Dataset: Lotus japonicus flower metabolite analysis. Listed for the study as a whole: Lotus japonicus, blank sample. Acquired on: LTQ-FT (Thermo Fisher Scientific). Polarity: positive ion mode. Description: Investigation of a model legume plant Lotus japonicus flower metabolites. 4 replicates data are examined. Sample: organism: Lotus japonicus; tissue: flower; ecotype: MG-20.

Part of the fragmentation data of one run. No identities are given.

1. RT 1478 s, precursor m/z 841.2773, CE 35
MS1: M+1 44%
S (50-100%):
287.104; 432.991
W (0-10%):
594.930; 695.094

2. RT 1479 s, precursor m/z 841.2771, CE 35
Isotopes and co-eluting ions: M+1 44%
S (50-100%):
287.132; 433.058
W (0-10%):
695.102

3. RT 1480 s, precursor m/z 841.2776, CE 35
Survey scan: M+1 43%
S (50-100%):
287.099; 433.121
W (0-10%):
695.145

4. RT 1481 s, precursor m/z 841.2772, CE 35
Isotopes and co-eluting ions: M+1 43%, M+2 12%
S (50-100%):
287.118; 433.041
W (0-10%):
695.256

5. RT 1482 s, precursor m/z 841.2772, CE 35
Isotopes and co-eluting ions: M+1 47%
S (50-100%):
287.154; 432.959
W (0-10%):
594.922; 695.030

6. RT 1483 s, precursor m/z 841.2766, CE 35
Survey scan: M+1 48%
S (50-100%):
287.142; 433.007
W (0-10%):
695.110

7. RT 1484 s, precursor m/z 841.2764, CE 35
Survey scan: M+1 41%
S (50-100%):
287.077; 433.143
W (0-10%):
695.216

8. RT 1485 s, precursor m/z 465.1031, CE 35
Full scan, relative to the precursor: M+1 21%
S (50-100%):
303.059
W (0-10%):
304.206; 319.065

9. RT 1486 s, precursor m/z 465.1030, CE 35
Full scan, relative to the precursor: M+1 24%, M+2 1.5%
S (50-100%):
303.161
W (0-10%):
304.243; 319.144

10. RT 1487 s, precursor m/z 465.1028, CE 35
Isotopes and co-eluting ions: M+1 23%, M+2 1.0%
S (50-100%):
303.113
W (0-10%):
304.068

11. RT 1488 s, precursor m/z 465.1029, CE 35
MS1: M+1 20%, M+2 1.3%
S (50-100%):
303.106
W (0-10%):
304.106

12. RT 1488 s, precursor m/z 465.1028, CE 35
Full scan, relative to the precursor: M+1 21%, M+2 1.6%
S (50-100%):
303.064
W (0-10%):
304.142

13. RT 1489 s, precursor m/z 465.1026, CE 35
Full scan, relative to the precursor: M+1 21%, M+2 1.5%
S (50-100%):
303.094
W (0-10%):
304.140

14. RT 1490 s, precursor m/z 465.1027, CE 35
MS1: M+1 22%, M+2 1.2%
S (50-100%):
303.089
W (0-10%):
304.109

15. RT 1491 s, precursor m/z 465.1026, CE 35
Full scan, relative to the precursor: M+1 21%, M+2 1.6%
S (50-100%):
303.139
W (0-10%):
304.168

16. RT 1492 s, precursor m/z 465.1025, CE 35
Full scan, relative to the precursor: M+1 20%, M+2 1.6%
S (50-100%):
303.148
W (0-10%):
304.123

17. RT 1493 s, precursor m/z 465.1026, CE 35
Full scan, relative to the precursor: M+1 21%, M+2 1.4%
S (50-100%):
303.083
W (0-10%):
304.201

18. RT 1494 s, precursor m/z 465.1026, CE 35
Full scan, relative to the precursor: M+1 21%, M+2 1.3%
S (50-100%):
303.041
W (0-10%):
304.118

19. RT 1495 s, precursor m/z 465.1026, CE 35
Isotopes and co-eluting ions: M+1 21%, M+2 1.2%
S (50-100%):
303.073
W (0-10%):
304.165

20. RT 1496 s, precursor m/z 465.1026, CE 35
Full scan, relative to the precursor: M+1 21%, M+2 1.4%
S (50-100%):
303.101
W (0-10%):
304.115

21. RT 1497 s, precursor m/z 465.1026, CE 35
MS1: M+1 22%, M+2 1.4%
S (50-100%):
303.094
W (0-10%):
304.097

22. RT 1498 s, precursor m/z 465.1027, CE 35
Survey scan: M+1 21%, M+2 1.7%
S (50-100%):
303.083
W (0-10%):
304.185

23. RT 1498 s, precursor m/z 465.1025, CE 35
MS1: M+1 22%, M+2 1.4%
S (50-100%):
303.089
W (0-10%):
304.217

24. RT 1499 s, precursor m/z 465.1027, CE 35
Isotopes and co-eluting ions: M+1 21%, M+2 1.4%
S (50-100%):
303.046
W (0-10%):
304.203

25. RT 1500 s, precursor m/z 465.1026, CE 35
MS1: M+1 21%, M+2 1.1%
S (50-100%):
303.117
W (0-10%):
304.102

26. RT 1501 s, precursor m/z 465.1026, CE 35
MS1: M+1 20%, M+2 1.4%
S (50-100%):
303.119
W (0-10%):
304.209

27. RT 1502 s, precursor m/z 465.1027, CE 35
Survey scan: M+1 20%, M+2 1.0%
S (50-100%):
303.078
W (0-10%):
304.168

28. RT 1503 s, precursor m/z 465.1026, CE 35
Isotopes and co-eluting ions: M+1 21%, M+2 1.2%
S (50-100%):
303.059
W (0-10%):
304.178

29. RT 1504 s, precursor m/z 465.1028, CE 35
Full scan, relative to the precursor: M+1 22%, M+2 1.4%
S (50-100%):
303.057
W (0-10%):
304.205

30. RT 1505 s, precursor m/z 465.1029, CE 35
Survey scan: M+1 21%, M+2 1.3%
S (50-100%):
303.113
W (0-10%):
304.129

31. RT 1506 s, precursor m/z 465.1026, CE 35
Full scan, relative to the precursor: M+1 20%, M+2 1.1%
S (50-100%):
303.031
W (0-10%):
304.220

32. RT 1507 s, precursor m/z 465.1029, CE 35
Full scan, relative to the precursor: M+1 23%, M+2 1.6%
S (50-100%):
303.078
W (0-10%):
304.098

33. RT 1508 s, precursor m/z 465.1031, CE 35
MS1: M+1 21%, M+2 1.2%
S (50-100%):
303.091
W (0-10%):
304.148

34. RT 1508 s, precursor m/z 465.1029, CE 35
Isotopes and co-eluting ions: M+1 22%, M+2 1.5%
S (50-100%):
303.114
W (0-10%):
304.143

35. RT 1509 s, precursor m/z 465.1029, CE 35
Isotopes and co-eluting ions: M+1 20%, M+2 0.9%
S (50-100%):
303.068
W (0-10%):
304.189

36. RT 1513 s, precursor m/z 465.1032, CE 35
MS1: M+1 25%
S (50-100%):
303.106
W (0-10%):
304.091

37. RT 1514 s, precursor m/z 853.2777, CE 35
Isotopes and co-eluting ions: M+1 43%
S (50-100%):
287.122; 433.087
W (0-10%):
707.056

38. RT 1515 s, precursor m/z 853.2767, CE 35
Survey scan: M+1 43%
S (50-100%):
287.048; 433.115
W (0-10%):
707.201

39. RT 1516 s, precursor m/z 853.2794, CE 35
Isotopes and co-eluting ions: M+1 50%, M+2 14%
S (50-100%):
287.145; 433.014
W (0-10%):
707.075

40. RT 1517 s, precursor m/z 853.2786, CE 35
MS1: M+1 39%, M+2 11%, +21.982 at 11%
S (50-100%):
287.171; 433.040
W (0-10%):
595.083; 707.031

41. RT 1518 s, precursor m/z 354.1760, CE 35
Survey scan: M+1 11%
S (50-100%):
318.964
M (10-50%):
230.974; 249.022; 301.005; 318.357
W (0-10%):
105.063; 127.044; 231.979; 248.272; 266.097; 302.100; 319.940

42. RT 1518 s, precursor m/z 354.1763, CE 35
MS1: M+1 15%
S (50-100%):
318.855
M (10-50%):
230.896; 248.969; 300.993
W (0-10%):
105.009; 127.033; 231.969; 248.201; 266.129; 302.129; 319.941

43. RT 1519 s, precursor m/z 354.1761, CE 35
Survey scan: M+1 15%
S (50-100%):
318.857
M (10-50%):
230.995; 300.961
W (0-10%):
104.934; 127.002; 232.117; 249.240; 266.021; 301.913; 320.028

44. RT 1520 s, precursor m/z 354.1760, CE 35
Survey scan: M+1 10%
S (50-100%):
318.850
M (10-50%):
230.971; 249.004; 300.959
W (0-10%):
105.040; 127.047; 232.047; 248.309; 302.084; 319.956

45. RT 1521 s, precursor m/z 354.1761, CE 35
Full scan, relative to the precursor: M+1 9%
S (50-100%):
318.862
M (10-50%):
230.937; 249.011; 300.916
W (0-10%):
104.980; 127.083; 232.059; 302.117; 319.972

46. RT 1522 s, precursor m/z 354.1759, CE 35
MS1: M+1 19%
S (50-100%):
318.958
M (10-50%):
230.959; 248.903; 301.018; 318.349
W (0-10%):
105.105; 126.939; 232.089; 302.093; 320.048

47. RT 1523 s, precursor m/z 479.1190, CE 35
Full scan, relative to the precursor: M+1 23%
S (50-100%):
317.097
W (0-10%):
318.180

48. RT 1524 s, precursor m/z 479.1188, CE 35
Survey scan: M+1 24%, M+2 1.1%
S (50-100%):
317.113
W (0-10%):
318.110

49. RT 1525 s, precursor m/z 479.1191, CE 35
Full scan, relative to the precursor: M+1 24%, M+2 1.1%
S (50-100%):
317.105
W (0-10%):
318.102

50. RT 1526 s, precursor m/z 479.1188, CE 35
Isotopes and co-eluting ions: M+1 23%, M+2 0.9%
S (50-100%):
317.107
W (0-10%):
318.087

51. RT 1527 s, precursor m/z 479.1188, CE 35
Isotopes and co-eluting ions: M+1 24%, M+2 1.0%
S (50-100%):
317.115
W (0-10%):
318.096

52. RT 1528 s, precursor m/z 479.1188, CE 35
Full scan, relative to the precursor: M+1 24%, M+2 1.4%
S (50-100%):
317.062
W (0-10%):
318.207

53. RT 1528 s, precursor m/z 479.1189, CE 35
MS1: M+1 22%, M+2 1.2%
S (50-100%):
317.069
W (0-10%):
318.184

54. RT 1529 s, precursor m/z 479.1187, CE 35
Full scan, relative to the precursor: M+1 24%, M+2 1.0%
S (50-100%):
317.059
W (0-10%):
318.136

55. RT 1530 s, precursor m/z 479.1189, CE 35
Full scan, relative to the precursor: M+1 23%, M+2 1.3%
S (50-100%):
317.101
W (0-10%):
318.081

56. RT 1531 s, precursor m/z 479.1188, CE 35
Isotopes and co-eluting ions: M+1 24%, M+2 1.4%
S (50-100%):
317.063
W (0-10%):
318.185

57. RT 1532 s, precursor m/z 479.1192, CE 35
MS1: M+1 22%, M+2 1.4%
S (50-100%):
317.127
W (0-10%):
318.129

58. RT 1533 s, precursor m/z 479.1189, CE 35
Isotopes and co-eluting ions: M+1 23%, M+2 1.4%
S (50-100%):
317.105
W (0-10%):
318.191

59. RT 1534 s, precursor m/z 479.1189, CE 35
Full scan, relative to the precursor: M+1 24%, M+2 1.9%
S (50-100%):
317.117
W (0-10%):
318.039

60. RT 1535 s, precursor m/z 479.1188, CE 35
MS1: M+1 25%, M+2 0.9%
S (50-100%):
317.109
W (0-10%):
318.128
